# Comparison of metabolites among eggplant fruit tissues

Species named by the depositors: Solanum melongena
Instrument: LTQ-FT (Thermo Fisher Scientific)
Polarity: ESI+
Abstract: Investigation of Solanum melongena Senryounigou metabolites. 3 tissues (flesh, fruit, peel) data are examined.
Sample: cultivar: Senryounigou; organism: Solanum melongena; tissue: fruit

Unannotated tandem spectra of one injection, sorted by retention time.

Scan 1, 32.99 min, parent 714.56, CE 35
strong (>30%): 696.35
medium (5-30%): 534.40
weak (<5%): 516.58 573.56

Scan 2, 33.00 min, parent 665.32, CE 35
strong (>30%): 293.28 437.34 455.18 473.20
medium (5-30%): 275.30 283.27 419.25 472.56 629.38 647.22
weak (<5%): 311.11 355.22 475.10

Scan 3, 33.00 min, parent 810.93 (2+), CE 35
strong (>30%): 680.18 736.65
medium (5-30%): 665.84 666.69 681.16 722.59 728.22 737.60 787.87 788.60 793.79 994.55 1065.49 1164.68 1165.64 1221.62
weak (<5%): 308.21 723.46 1066.59 1166.66 1222.69

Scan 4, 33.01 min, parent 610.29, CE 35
strong (>30%): 397.26 448.29
medium (5-30%): 195.15 236.26 365.20 368.33 396.40 398.28 436.21 449.26 577.31 578.34
weak (<5%): 174.24 366.29

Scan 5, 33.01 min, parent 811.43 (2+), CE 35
strong (>30%): 680.13 736.64
medium (5-30%): 666.26 681.14 722.65 727.76 737.57 788.11 793.75 1065.48 1066.61 1164.63 1165.56 1221.67 1222.63
weak (<5%): 723.56 789.00 994.61

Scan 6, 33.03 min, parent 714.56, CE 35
strong (>30%): 696.36
medium (5-30%): 534.41
weak (<5%): 573.52

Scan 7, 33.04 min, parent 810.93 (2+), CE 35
strong (>30%): 680.53 736.61
medium (5-30%): 665.86 666.53 679.79 722.57 727.66 737.50 787.88 788.59 793.12 994.46 1065.49 1164.62 1165.55 1221.56 1222.65
weak (<5%): 723.55 738.23 793.90 1066.47 1166.47 1223.59

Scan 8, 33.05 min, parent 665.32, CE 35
strong (>30%): 293.25 437.31 455.12 473.12
medium (5-30%): 283.15 419.33 629.09 646.99
weak (<5%): 311.28 648.25

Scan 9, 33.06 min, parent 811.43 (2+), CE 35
strong (>30%): 680.13 736.42 737.09 788.11
medium (5-30%): 666.14 667.05 680.94 681.57 722.71 727.72 728.46 738.07 789.04 793.38 794.05 994.57 1065.55 1066.60 1164.55 1165.61 1166.65 1221.61 1222.59
weak (<5%): 308.38 671.24 723.46 792.74 1223.58

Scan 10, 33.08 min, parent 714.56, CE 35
strong (>30%): 696.33
medium (5-30%): 534.47

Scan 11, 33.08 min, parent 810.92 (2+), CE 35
strong (>30%): 679.82 680.60 736.63
medium (5-30%): 665.88 666.58 681.64 722.66 728.05 737.60 788.21 793.71 1065.53 1066.59 1164.64 1165.62 1221.67 1222.70
weak (<5%): 308.22 723.48 789.07 792.82 994.52 1166.66 1223.70

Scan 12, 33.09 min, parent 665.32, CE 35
strong (>30%): 293.33 437.33 455.15 473.24
medium (5-30%): 283.30 472.55 629.34 646.88
weak (<5%): 275.25 419.47 436.60

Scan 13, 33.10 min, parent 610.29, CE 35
strong (>30%): 397.20 448.26
medium (5-30%): 195.13 236.22 365.30 368.33 398.24 436.15 449.28 577.35 578.39
weak (<5%): 366.30 434.28 450.42 592.38

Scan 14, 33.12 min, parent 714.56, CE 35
strong (>30%): 696.41
medium (5-30%): 534.35
weak (<5%): 573.49

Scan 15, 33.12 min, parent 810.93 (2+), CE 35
strong (>30%): 666.13 680.07 736.38 737.06 1164.61
medium (5-30%): 308.24 681.07 722.74 727.66 737.91 788.18 789.00 793.17 994.57 1065.58 1066.51 1165.65 1221.62 1222.62
weak (<5%): 439.20 456.20 671.77 728.53 780.42 793.98 995.62 1166.59 1223.56

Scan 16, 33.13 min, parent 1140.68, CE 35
strong (>30%): 1081.60 1082.62 1121.65
medium (5-30%): 1053.72 1083.62 1122.70 1123.79
weak (<5%): 1010.66 1011.57

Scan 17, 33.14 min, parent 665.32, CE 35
strong (>30%): 293.35 437.24 455.18 473.12
medium (5-30%): 283.25 472.14 646.66 647.29
weak (<5%): 315.23 458.38 475.07 570.37 629.28

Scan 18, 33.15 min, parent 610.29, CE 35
strong (>30%): 397.27 448.28
medium (5-30%): 195.09 236.26 365.34 368.28 398.31 436.20 449.34 577.38 578.33
weak (<5%): 366.33 369.32 395.32 399.24 437.29 450.41 591.65

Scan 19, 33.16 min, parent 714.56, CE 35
strong (>30%): 696.38
medium (5-30%): 534.47
weak (<5%): 573.53

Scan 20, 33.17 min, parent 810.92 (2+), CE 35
strong (>30%): 666.10 680.05 736.37 737.13 1164.57
medium (5-30%): 667.08 681.02 722.65 723.64 727.74 738.01 788.21 789.05 793.19 794.04 994.53 1065.54 1066.57 1165.55 1166.60 1221.59 1222.60
weak (<5%): 308.22 439.05 538.32 671.52 1067.58 1223.62

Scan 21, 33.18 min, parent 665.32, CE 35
strong (>30%): 293.26 437.34 455.29 472.98
medium (5-30%): 283.16 419.52 454.60 629.23 646.32 647.29
weak (<5%): 285.14 393.25 475.05 554.94

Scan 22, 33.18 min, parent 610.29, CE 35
strong (>30%): 397.24 448.24
medium (5-30%): 195.15 236.11 365.25 366.20 368.25 396.53 398.30 436.13 449.31 577.34 578.32
weak (<5%): 395.35 450.37 592.39

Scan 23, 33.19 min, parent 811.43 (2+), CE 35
strong (>30%): 679.89 680.69 736.65
medium (5-30%): 666.04 667.02 722.62 737.57 787.84 788.55 793.21 1065.46 1164.49 1165.56 1166.63 1221.54
weak (<5%): 308.28 723.48 728.06 789.65 794.36 994.49 1066.58 1222.68

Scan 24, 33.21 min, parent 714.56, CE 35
strong (>30%): 696.37
medium (5-30%): 534.42

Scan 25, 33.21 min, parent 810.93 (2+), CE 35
strong (>30%): 679.84 680.59 736.63
medium (5-30%): 666.15 722.66 727.75 737.59 787.91 788.63 793.24 1065.53 1066.58 1164.58 1165.55 1221.63 1222.62
weak (<5%): 308.31 666.96 671.25 681.54 723.65 794.08 994.49 1166.52

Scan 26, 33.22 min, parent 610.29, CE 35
strong (>30%): 397.34 448.28
medium (5-30%): 195.04 236.19 365.32 368.23 396.50 398.28 436.18 449.28 577.30 578.33
weak (<5%): 224.14 366.30 395.40 437.28 450.26 592.40

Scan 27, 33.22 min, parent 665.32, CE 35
strong (>30%): 293.34 437.25 455.16 473.11
medium (5-30%): 283.13 628.51 629.40 646.41 647.13
weak (<5%): 275.32 281.06 419.60 463.50 648.14

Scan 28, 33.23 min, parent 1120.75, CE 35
strong (>30%): 665.41 666.44 1044.49 1102.51
medium (5-30%): 667.35 892.45 893.51 1084.80 1087.58 1101.35 1103.41
weak (<5%): 570.38 570.99 648.35 860.05 894.46 1043.59 1083.54

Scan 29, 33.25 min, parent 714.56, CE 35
strong (>30%): 696.40
medium (5-30%): 534.46
weak (<5%): 573.48

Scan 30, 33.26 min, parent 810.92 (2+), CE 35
strong (>30%): 679.87 680.62 736.62
medium (5-30%): 666.14 667.15 722.70 737.56 788.14 793.20 794.08 1065.49 1164.57 1165.57 1221.60 1222.55
weak (<5%): 439.14 681.52 723.51 727.53 728.13 994.54 995.49 1066.52 1166.66

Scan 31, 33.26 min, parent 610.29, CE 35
strong (>30%): 397.28 448.28
medium (5-30%): 195.18 236.19 365.28 368.22 398.30 436.19 449.27 577.32 578.33
weak (<5%): 366.40 395.34 434.30 450.25 592.32

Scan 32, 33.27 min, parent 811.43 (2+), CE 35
strong (>30%): 680.13 736.68
medium (5-30%): 666.11 681.07 722.68 727.68 737.61 788.16 793.27 794.12 994.51 1065.54 1066.60 1164.51 1165.51 1221.55 1222.62
weak (<5%): 667.09 728.65 1166.57

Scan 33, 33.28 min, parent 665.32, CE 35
strong (>30%): 293.36 437.28 454.67 455.30 473.08
medium (5-30%): 283.23 456.23 472.28 475.18 619.37 629.21 646.20 647.29
weak (<5%): 255.12 257.34 291.30 339.33 383.36 453.14 505.59 600.97 648.28

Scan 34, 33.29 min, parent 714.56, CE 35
strong (>30%): 696.36
medium (5-30%): 534.40
weak (<5%): 573.50

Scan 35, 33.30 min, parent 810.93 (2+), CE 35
strong (>30%): 679.86 680.61 736.42 737.06
medium (5-30%): 308.30 666.14 722.60 723.52 727.88 738.11 788.14 789.04 793.68 994.64 1065.55 1066.60 1164.61 1165.60 1166.59 1221.60 1222.60
weak (<5%): 439.24 667.02 671.26 681.54 682.36 792.74 1223.60

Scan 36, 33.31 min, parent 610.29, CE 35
strong (>30%): 397.23 448.27
medium (5-30%): 195.11 236.26 365.25 366.32 368.29 398.31 436.26 449.29 577.30 578.46
weak (<5%): 395.23 399.45 437.29 450.35 592.44

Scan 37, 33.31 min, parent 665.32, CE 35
strong (>30%): 293.31 437.35 455.06 473.04
medium (5-30%): 283.15 311.10 419.40 629.45 646.73 647.40
weak (<5%): 355.17 393.22 475.31 494.24 648.04

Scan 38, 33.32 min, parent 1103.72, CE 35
strong (>30%): 665.30 666.33 1043.43
medium (5-30%): 485.36 486.44 536.29 607.44 608.33 632.40 647.37 648.49 667.42 745.50 892.45 893.42 1044.44 1083.62 1084.60 1085.62
weak (<5%): 339.26 504.30 514.31 633.38 834.42 860.42 891.51 970.51 1045.49

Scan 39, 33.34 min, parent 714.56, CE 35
strong (>30%): 696.38
medium (5-30%): 534.42
weak (<5%): 573.52

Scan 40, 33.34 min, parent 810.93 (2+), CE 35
strong (>30%): 680.05 736.63
medium (5-30%): 665.84 666.65 681.06 722.70 727.67 737.61 788.09 788.97 793.21 794.02 1065.48 1066.54 1164.58 1165.65 1221.49 1222.58
weak (<5%): 308.25 994.57

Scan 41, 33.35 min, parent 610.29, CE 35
strong (>30%): 397.34 448.28
medium (5-30%): 195.17 236.23 365.24 366.24 368.29 396.69 398.38 436.30 449.32 577.36 578.34
weak (<5%): 395.26 434.28 435.67 450.31 591.32 592.33

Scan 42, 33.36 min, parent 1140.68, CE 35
strong (>30%): 1081.62 1082.63 1121.68
medium (5-30%): 1054.79 1083.60 1084.57 1122.67 1123.61
weak (<5%): 1010.38

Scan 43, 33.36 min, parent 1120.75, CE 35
strong (>30%): 666.38 1044.52 1084.61 1102.47
medium (5-30%): 647.31 665.39 892.65 893.44 990.04 1043.76 1045.50 1078.73 1087.73 1101.51 1103.39
weak (<5%): 486.32 570.72 667.14 745.22 836.56 877.51 891.68 1085.66 1088.69

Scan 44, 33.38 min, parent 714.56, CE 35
strong (>30%): 696.42
medium (5-30%): 534.46
weak (<5%): 573.48

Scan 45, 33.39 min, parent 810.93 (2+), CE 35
strong (>30%): 680.16 736.33 737.09
medium (5-30%): 666.11 667.05 681.07 722.64 723.34 727.42 738.03 788.13 793.65 994.50 1065.55 1066.58 1164.62 1165.61 1166.68 1221.63 1222.62
weak (<5%): 308.15 672.12 789.07 792.89 995.50

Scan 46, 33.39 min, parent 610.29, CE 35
strong (>30%): 397.28 448.29
medium (5-30%): 195.16 236.22 365.33 368.27 396.38 398.24 436.23 449.28 450.33 577.31 578.36
weak (<5%): 366.25 399.40 592.33

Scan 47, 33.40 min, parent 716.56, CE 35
strong (>30%): 696.47 697.43
medium (5-30%): 534.41 535.36 573.47 698.44
weak (<5%): 552.08 553.20 574.51

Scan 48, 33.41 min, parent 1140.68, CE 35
strong (>30%): 1081.66 1082.66 1121.60
medium (5-30%): 1083.64 1084.66 1122.63 1123.62
weak (<5%): 1010.60 1011.71

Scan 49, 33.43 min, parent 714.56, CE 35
strong (>30%): 696.34
medium (5-30%): 534.41
weak (<5%): 573.50

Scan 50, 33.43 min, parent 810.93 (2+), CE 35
strong (>30%): 680.14 736.37 737.09 1164.58
medium (5-30%): 308.27 456.31 538.40 665.86 666.55 680.98 722.40 723.11 738.04 787.95 788.57 793.17 794.05 994.54 1065.54 1066.51 1165.60 1166.60 1221.61 1222.65
weak (<5%): 439.17 626.37 723.98 727.54

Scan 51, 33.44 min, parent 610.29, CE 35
strong (>30%): 397.25 448.30
medium (5-30%): 195.11 236.12 365.25 368.30 398.39 436.33 449.33 577.33 578.30
weak (<5%): 174.23 366.43 399.38 450.31 592.27
